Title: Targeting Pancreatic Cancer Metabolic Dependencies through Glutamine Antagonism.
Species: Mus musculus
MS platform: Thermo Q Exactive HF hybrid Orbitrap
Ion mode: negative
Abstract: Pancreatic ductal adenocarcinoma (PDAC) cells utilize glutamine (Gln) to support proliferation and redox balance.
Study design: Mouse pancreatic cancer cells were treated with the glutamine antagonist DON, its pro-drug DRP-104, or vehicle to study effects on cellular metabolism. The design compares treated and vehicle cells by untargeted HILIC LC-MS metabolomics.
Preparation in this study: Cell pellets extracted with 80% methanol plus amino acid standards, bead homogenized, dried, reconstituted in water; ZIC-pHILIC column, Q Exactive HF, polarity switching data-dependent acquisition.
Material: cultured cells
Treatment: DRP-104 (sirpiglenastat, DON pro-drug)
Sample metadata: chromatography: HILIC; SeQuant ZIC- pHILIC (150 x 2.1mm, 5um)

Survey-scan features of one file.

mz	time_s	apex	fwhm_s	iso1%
167.0569	1353	3.4e4	88	-
94.9628	1355	1.2e5	8	-
94.9958	1357	1.0e5	14	-
91.0052	1359	4.9e4	12	-
94.9627	1360	1.3e5	22	-
154.9118	1360	3.4e4	21	-
166.0151	1360	3.4e4	16	-
156.9540	1360	3.1e4	80	-
121.8930	1360	2.9e4	8	-
134.8642	1360	2.8e4	22	-
94.9966	1362	1.0e5	10	-
128.0357	1363	4.2e4	10	-
166.0927	1363	3.4e4	10	-
172.9166	1366	7.3e4	22	-
91.0055	1366	5.1e4	22	-
77.9684	1366	4.0e4	15	-
78.9657	1367	3.4e4	369	-
158.9432	1368	4.0e4	42	-
121.8933	1368	3.0e4	15	-
172.9976	1371	7.1e4	13	-
237.1236	1371	6.8e4	501	-
328.9242	1371	4.6e4	201	-
166.0916	1371	3.3e4	13	-
250.9469	1371	3.2e4	145	-
154.9807	1371	3.1e4	13	-
155.9460	1372	7.0e4	49	-
90.9702	1372	6.7e4	412	-
174.9463	1372	3.2e4	32	-
140.9769	1374	2.8e4	69	-
156.9428	1375	5.8e4	61	-
132.8666	1375	4.1e4	69	-
170.0201	1375	3.5e4	31	-
76.9570	1375	2.9e4	20	-
77.9684	1376	4.3e4	9	-
121.8940	1376	3.2e4	15	-
174.9539	1379	1.7e5	251	-
93.0177	1380	4.7e4	41	-
233.9234	1380	3.9e4	197	-
94.9962	1382	1.3e5	15	-
139.0059	1382	1.2e5	68	-
94.9628	1385	1.3e5	11	-
127.9826	1385	4.7e4	8	-
166.0143	1385	3.6e4	12	-
154.9111	1385	3.2e4	8	-
172.9164	1386	7.1e4	7	-
94.9965	1387	1.2e5	10	-
169.0974	1387	7.9e4	225	-
165.0186	1387	7.6e4	59	-
77.9684	1387	3.5e4	8	-
172.9987	1389	6.6e4	20	-
91.0368	1389	5.2e4	13	-
91.0056	1389	4.0e4	10	-
127.9835	1389	3.6e4	10	-
154.9816	1389	3.1e4	13	-
170.0199	1389	3.0e4	19	-
94.9962	1390	1.3e5	9	-
76.9810	1390	3.3e4	20	-
121.8944	1390	3.1e4	18	-
134.9719	1391	5.1e4	45	-
134.8642	1391	3.0e4	9	-
77.9684	1393	3.7e4	9	-
314.8850	1393	3.6e4	163	-
121.8957	1394	2.8e4	5	-
76.9814	1397	2.8e4	11	-
121.8953	1397	2.8e4	12	-
128.0349	1398	4.3e4	68	-
172.9154	1401	6.8e4	14	-
155.9460	1401	6.1e4	26	-
127.9825	1401	4.6e4	39	-
167.0571	1401	3.4e4	43	-
76.9565	1401	3.2e4	52	-
128.0359	1402	2.9e4	5	-
166.0931	1404	2.8e4	15	-
139.0059	1405	9.7e4	11	-
94.9626	1406	1.2e5	22	-
77.9684	1406	4.3e4	10	-
168.0492	1406	2.8e4	50	-
140.9768	1408	3.3e4	11	-
158.9432	1408	3.3e4	16	-
135.0285	1408	3.3e4	60	-
172.9976	1409	6.0e4	20	-
132.8666	1409	4.6e4	44	-
93.0177	1410	4.1e4	26	-
121.8918	1410	2.8e4	10	-
77.9684	1412	3.8e4	5	-
167.0568	1413	3.3e4	20	-
114.9006	1413	2.7e4	46	-
139.0059	1414	7.5e4	12	-
170.0200	1414	3.5e4	64	-
156.9428	1417	2.8e4	38	-
114.9351	1418	1.8e5	24	-
94.9968	1418	6.1e4	10	-
312.0103	1418	4.8e4	191	-
166.0154	1418	3.2e4	10	-
94.9633	1420	5.1e4	7	-
264.9076	1420	3.9e4	219	-
155.9461	1420	3.7e4	35	-
158.9431	1420	2.9e4	29	-
146.9651	1420	2.8e4	30	-
244.9050	1421	4.7e4	209	-
